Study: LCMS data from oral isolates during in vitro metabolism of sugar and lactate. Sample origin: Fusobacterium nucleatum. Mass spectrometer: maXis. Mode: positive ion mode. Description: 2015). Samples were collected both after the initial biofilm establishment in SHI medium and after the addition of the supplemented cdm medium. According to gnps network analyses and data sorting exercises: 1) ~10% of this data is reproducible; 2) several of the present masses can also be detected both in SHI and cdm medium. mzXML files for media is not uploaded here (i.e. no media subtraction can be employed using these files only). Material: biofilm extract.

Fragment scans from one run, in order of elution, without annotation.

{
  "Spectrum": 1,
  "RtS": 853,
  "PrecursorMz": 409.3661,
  "Mz": [119.091,135.000,136.000,137.079,172.111,184.071,217.114,272.989,324.282,365.157,368.981,406.241,407.381,409.368],
  "relInt": [118,162,100,150,97,120,114,124,100,104,97,128,124,999]
}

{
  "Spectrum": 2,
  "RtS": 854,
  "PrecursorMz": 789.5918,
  "Mz": [150.126,172.121,178.157,191.073,360.993,380.834,464.525,506.390,518.839,527.452,763.833,786.523,787.593,789.586],
  "relInt": [185,155,130,128,140,134,145,157,153,177,136,153,142,999]
}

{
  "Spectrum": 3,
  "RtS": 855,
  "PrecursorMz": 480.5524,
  "Mz": [128.954,158.963,163.149,242.284,244.113,254.280,268.304,370.769,410.854,414.992,442.373,464.489,478.429,480.548],
  "relInt": [127,98,95,173,93,93,127,104,100,113,91,100,91,999]
}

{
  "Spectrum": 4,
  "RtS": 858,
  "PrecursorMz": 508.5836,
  "Mz": [177.106,242.281,256.260,258.268,270.322,284.290,330.985,469.349,504.442,505.395,505.517,506.472,506.545,508.580],
  "relInt": [39,36,99,60,37,43,39,55,42,47,72,60,46,999]
}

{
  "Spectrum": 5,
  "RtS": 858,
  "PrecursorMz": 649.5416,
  "Mz": [150.128,226.953,254.145,311.292,443.947,608.418,609.411,611.525,646.608,647.411,647.457,647.518,647.622,649.536],
  "relInt": [999,124,126,149,124,114,131,196,114,152,171,282,156,599]
}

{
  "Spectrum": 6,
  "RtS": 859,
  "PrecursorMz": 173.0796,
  "Mz": [132.069,134.096,135.111,145.084,148.059,148.967,157.093,159.087,160.099,173.077],
  "relInt": [40,48,65,58,48,50,51,39,51,999]
}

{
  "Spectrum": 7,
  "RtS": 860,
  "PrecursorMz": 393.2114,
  "Mz": [123.098,130.161,158.964,198.954,226.950,265.967,312.326,323.275,326.938,350.013,355.264,391.174,391.218,393.208],
  "relInt": [112,95,95,87,83,116,81,99,138,87,87,85,95,999]
}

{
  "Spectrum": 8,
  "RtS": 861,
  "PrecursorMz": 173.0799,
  "Mz": [106.061,130.966,135.105,158.092,159.092,160.098,160.121,173.079],
  "relInt": [51,61,73,31,77,131,60,999]
}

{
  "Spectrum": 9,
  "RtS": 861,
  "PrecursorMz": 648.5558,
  "Mz": [150.127,164.141,264.268,269.965,320.223,339.251,340.260,605.361,645.428,645.443,646.457,646.529,646.625,648.551],
  "relInt": [999,244,294,191,175,314,194,400,244,180,272,230,325,999]
}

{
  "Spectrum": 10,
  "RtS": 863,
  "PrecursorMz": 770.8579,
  "Mz": [137.113,150.126,151.133,158.964,164.135,216.921,217.103,226.953,294.954,451.215,498.896,634.847,729.632,768.596],
  "relInt": [217,999,462,203,200,228,294,699,240,223,277,223,237,205]
}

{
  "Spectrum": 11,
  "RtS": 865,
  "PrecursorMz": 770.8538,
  "Mz": [135.004,135.107,150.126,159.962,226.951,320.180,336.942,430.910,462.924,498.899,566.906,575.522,768.535,768.596],
  "relInt": [189,327,645,173,999,181,162,532,165,216,181,186,224,167]
}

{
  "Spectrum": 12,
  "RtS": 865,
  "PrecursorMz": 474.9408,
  "Mz": [135.000,150.125,226.947,268.955,270.977,324.256,336.923,407.191,408.964,416.415,434.273,434.990,472.487,473.379],
  "relInt": [389,603,370,344,999,311,616,324,331,415,409,564,954,545]
}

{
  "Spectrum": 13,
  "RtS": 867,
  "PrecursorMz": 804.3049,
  "Mz": [150.128,151.129,167.994,172.118,200.959,226.951,354.818,362.931,396.234,400.246,498.904,540.886,802.305,804.294],
  "relInt": [992,243,407,428,257,197,166,224,187,190,171,169,999,534]
}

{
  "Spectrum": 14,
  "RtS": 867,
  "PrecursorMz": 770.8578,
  "Mz": [150.127,151.128,183.116,226.950,362.926,611.104,624.838,634.867,702.863,727.467,732.602,767.367,767.610,768.670],
  "relInt": [690,335,136,999,419,151,142,410,285,149,145,149,197,186]
}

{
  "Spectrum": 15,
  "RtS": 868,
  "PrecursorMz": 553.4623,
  "Mz": [107.085,217.117,226.951,272.259,298.341,506.563,510.491,513.426,534.559,550.527,550.629,551.358,551.634,553.461],
  "relInt": [112,96,219,156,190,123,96,97,114,125,655,94,495,999]
}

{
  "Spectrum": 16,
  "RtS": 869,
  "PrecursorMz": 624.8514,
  "Mz": [150.129,158.964,217.930,226.953,352.893,362.923,393.973,420.886,430.914,477.983,489.886,540.004,622.031,623.028],
  "relInt": [197,184,114,145,132,155,224,115,119,199,147,292,999,224]
}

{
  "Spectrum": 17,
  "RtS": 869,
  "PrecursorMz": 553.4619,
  "Mz": [198.991,226.957,254.285,298.353,347.906,352.889,514.421,515.428,550.542,550.628,551.438,551.542,551.627,553.460],
  "relInt": [63,65,64,104,63,84,94,96,82,382,77,63,448,999]
}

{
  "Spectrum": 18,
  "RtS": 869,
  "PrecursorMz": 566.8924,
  "Mz": [150.128,158.963,226.951,284.293,294.948,311.299,362.925,363.930,430.918,507.559,521.581,525.221,546.534,564.609],
  "relInt": [210,481,999,214,217,226,974,171,479,148,160,141,137,137]
}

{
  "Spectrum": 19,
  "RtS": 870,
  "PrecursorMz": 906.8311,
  "Mz": [158.967,226.951,265.958,362.926,430.927,566.881,634.878,702.859,770.836,836.667,838.836,873.071,903.722,904.741],
  "relInt": [224,999,233,435,318,205,265,293,243,217,306,217,224,268]
}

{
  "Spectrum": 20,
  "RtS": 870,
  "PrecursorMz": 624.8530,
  "Mz": [136.109,150.128,206.097,226.951,362.940,374.029,393.977,421.912,511.377,569.460,622.024,622.276,622.373,622.615],
  "relInt": [210,669,125,245,139,117,235,106,122,150,999,115,118,201]
}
